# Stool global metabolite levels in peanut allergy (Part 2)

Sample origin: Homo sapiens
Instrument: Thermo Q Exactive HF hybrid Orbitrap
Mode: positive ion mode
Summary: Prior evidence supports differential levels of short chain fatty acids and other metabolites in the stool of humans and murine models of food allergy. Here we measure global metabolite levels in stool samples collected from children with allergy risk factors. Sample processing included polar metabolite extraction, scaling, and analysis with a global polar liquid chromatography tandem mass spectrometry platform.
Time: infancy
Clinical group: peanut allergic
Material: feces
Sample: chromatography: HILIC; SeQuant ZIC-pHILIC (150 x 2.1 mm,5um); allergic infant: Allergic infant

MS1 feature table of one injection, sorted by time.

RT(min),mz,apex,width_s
5.30,212.1602,1.9e5,13
5.30,256.1415,1.8e5,11
5.30,572.0182,1.8e5,23
5.30,463.2813,1.6e5,26
5.30,183.0769,1.5e5,18
5.33,196.0972,6.7e5,36
5.33,124.0150,6.2e5,9
5.33,135.1021,5.5e5,14
5.33,233.1501,4.9e5,29
5.33,342.1562,4.5e5,84
5.33,233.1034,4.2e5,20
5.33,125.0714,3.9e5,26
5.33,264.1274,3.6e5,8
5.33,217.1187,2.4e5,44
5.33,222.0983,2.4e5,22
5.33,492.2532,2.4e5,29
5.33,217.1544,2.1e5,25
5.33,257.1005,1.9e5,38
5.33,475.2507,1.9e5,26
5.33,298.1269,1.8e5,30
5.33,90.0922,1.7e5,26
5.33,226.1083,1.6e5,14
5.33,490.2648,1.6e5,61
5.33,152.1285,1.6e5,17
5.33,166.0866,1.6e5,13
5.33,260.1277,1.6e5,24
5.33,376.1407,1.6e5,26
5.33,147.0767,1.5e5,23
5.36,180.0883,1.0e6,19
5.36,234.0858,7.9e5,14
5.36,342.1532,5.0e5,81
5.36,461.2700,3.9e5,34
5.36,185.0928,3.2e5,12
5.36,144.9828,2.9e5,16
5.36,270.0952,2.7e5,16
5.36,222.0992,2.7e5,16
5.36,241.1190,2.6e5,32
5.36,241.0895,2.5e5,17
5.36,244.1186,2.2e5,27
5.36,270.1535,2.0e5,61
5.36,226.0717,1.9e5,12
5.36,289.0925,1.8e5,30
5.36,432.2931,1.8e5,32
5.36,136.0622,1.8e5,9
5.36,86.0606,1.7e5,28
5.36,311.0739,1.5e5,16
5.38,230.1389,9.6e5,41
5.38,125.0709,3.4e5,16
5.38,557.0117,2.7e5,11
5.38,324.1539,2.4e5,28
5.38,70.0658,1.8e5,64
5.38,475.2453,1.8e5,40
5.38,289.0905,1.6e5,20
5.38,178.1077,1.6e5,16
5.38,184.0969,1.6e5,15
5.41,124.0143,6.2e5,10
5.41,128.0710,4.3e5,44
5.41,224.0590,2.9e5,31
5.41,212.0467,2.6e5,19
5.41,303.1898,1.8e5,35
5.41,238.1083,1.6e5,23
5.41,125.0370,1.5e5,11
5.44,124.0644,7.2e5,24
5.44,461.2658,3.7e5,29
5.44,212.1583,2.7e5,17
5.44,143.0818,2.5e5,22
5.44,326.2087,1.7e5,36
5.44,197.0925,1.6e5,32
5.44,230.1584,1.5e5,32
5.44,121.0288,1.5e5,11
5.47,199.1443,3.3e5,24
5.47,233.1041,2.9e5,13
5.47,302.0817,2.8e5,34
5.47,209.0812,2.1e5,18
5.47,379.1340,2.1e5,29
5.47,250.1281,2.0e5,25
5.47,125.0367,1.9e5,24
5.47,226.1283,1.5e5,14
5.47,196.1184,1.5e5,22
5.50,291.1061,5.0e5,29
5.50,165.0663,3.1e5,24
5.50,132.1023,2.3e5,32
5.50,586.3657,2.3e5,37
5.50,432.2980,1.9e5,25
5.50,220.1178,1.8e5,21
5.50,152.1288,1.6e5,16
5.50,303.1926,1.6e5,42
5.50,242.1141,1.6e5,30
5.52,239.0921,6.3e5,16
5.52,438.1973,5.3e5,20
5.52,135.1019,4.4e5,28
5.52,505.2971,4.0e5,23
5.52,148.0974,3.3e5,17
5.52,99.0447,3.0e5,23
5.52,141.0662,2.9e5,18
5.52,163.1332,2.7e5,26
5.52,289.1772,2.0e5,17
5.52,175.1081,1.9e5,28
5.52,280.1757,1.6e5,6
5.52,275.1023,1.6e5,9
5.52,181.0725,1.4e5,8
5.54,492.2577,2.4e5,41
5.54,249.1535,2.2e5,11
5.54,143.0820,2.0e5,7
5.54,232.1187,1.8e5,20
5.54,274.1079,1.7e5,28
5.54,460.1822,1.6e5,13
5.56,248.1123,7.4e5,24
5.56,233.1500,4.6e5,21
5.56,191.0706,3.7e5,64
5.56,438.2007,3.4e5,13
5.56,224.0597,2.7e5,8
5.56,81.0341,2.2e5,26
5.56,157.0499,2.0e5,37
5.56,572.0246,1.7e5,8
5.56,326.1724,1.5e5,15
5.56,202.1551,1.5e5,11
5.59,129.0550,9.9e5,36
5.59,274.0994,8.8e5,37
5.59,291.1083,6.0e5,29
5.59,276.1067,5.4e5,34
5.59,109.0289,4.2e5,15
5.59,324.1452,3.9e5,42
5.59,242.1029,3.5e5,27
5.59,181.0974,2.0e5,26
5.59,96.0449,1.7e5,23
5.59,217.1190,1.5e5,10
5.61,249.0853,6.5e5,10
5.61,124.0151,4.4e5,7
5.61,213.1230,2.3e5,25
5.61,133.0975,2.3e5,12
5.61,490.2688,1.8e5,14
5.63,276.1086,6.8e5,31
5.63,227.0397,4.6e5,19
5.63,150.0555,3.9e5,13
5.63,279.1676,2.7e5,11
5.63,245.1022,2.7e5,16
5.63,250.1072,2.4e5,25
5.63,95.0610,2.3e5,18
5.63,254.1025,2.0e5,23
5.63,527.6639,2.0e5,10
5.63,99.0444,1.8e5,28
5.66,302.0794,3.0e5,34
5.66,190.1441,2.0e5,33
5.68,215.1029,7.4e5,38
5.68,227.1643,6.9e5,15
5.68,377.1470,3.3e5,31
5.68,193.0711,3.0e5,29
5.68,165.0762,2.3e5,16
5.68,239.1024,1.9e5,13
5.68,279.1348,1.7e5,39
5.68,367.1596,1.7e5,25
5.68,236.1842,1.6e5,34
5.68,164.1072,1.4e5,18
5.71,264.1436,8.5e5,50
5.71,310.1382,8.3e5,16
5.71,489.2614,7.4e5,69
5.71,324.1427,5.0e5,30
5.71,229.1064,5.0e5,10
5.71,505.2932,4.8e5,31
5.71,118.0867,4.5e5,13
5.71,237.0757,3.5e5,36
5.71,199.1448,3.2e5,10
5.71,211.1080,3.2e5,13
5.71,266.1067,3.1e5,36
5.71,144.1022,2.9e5,24
5.71,540.1856,2.9e5,32
5.71,210.1125,2.8e5,9
5.71,210.0954,2.7e5,33
5.71,114.0746,2.5e5,19
5.71,232.1177,2.4e5,25
5.71,95.0611,2.2e5,10
5.71,241.0932,2.2e5,17
5.71,209.0815,2.1e5,25
5.71,197.0672,2.0e5,28
5.71,416.2005,1.9e5,26
5.71,284.0987,1.7e5,22
5.71,279.1330,1.7e5,39
5.71,455.2471,1.6e5,15
5.71,151.0394,1.4e5,17
5.74,377.1438,3.4e5,28
5.74,279.1656,2.4e5,22
5.74,252.1426,1.5e5,20
5.77,240.1022,9.4e5,19
5.77,475.1821,7.3e5,35
5.77,224.0923,3.4e5,32
5.77,503.2816,3.4e5,57
5.77,327.0209,3.0e5,19
5.77,241.0939,2.5e5,11
5.77,329.0627,2.5e5,24
5.77,83.0497,2.4e5,49
5.77,382.1986,2.4e5,22
5.77,176.0638,2.1e5,37
5.77,210.0878,1.6e5,10
5.77,320.1325,1.5e5,15
5.79,113.0351,7.8e5,13
5.79,518.2040,5.2e5,27
5.79,266.1046,2.9e5,22
5.79,603.1934,2.6e5,24
5.79,184.0609,2.5e5,24
